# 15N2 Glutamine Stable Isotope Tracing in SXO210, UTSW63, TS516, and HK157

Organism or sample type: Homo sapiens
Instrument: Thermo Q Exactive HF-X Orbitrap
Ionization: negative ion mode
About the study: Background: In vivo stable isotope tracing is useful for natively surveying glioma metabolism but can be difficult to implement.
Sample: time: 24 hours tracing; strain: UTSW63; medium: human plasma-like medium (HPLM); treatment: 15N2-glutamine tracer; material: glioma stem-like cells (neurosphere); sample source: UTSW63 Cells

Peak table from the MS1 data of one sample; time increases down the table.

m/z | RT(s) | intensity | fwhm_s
145.050 | 351 | 7.3e4 | 13
450.922 | 351 | 5.6e4 | 30
466.953 | 351 | 4.0e4 | 30
330.942 | 351 | 3.5e4 | 11
117.955 | 352 | 3.3e4 | 25
126.905 | 353 | 5.2e4 | 12
305.864 | 353 | 3.2e4 | 11
141.048 | 354 | 1.6e5 | 11
223.919 | 354 | 4.8e4 | 12
136.999 | 355 | 5.9e5 | 14
146.933 | 355 | 2.2e5 | 9
101.981 | 355 | 1.5e5 | 61
347.932 | 355 | 1.1e5 | 14
157.970 | 355 | 8.6e4 | 14
281.903 | 355 | 8.5e4 | 13
146.970 | 355 | 6.6e4 | 9
119.011 | 355 | 6.3e4 | 33
211.964 | 355 | 5.7e4 | 30
130.089 | 355 | 5.1e4 | 18
445.909 | 355 | 4.9e4 | 15
379.880 | 355 | 4.2e4 | 11
168.949 | 355 | 4.0e4 | 30
289.948 | 355 | 3.8e4 | 20
101.042 | 355 | 3.7e4 | 22
110.981 | 355 | 3.2e4 | 8
147.963 | 357 | 9.9e4 | 9
366.881 | 357 | 7.7e4 | 7
305.922 | 357 | 7.6e4 | 13
331.958 | 357 | 7.5e4 | 13
249.955 | 357 | 7.0e4 | 13
184.981 | 357 | 6.8e4 | 9
334.933 | 357 | 5.9e4 | 7
284.878 | 357 | 5.7e4 | 8
222.952 | 357 | 4.8e4 | 6
366.938 | 357 | 3.4e4 | 7
387.867 | 357 | 3.3e4 | 14
209.949 | 358 | 1.3e5 | 5
350.907 | 358 | 7.9e4 | 8
268.904 | 358 | 6.4e4 | 8
183.984 | 358 | 5.8e4 | 12
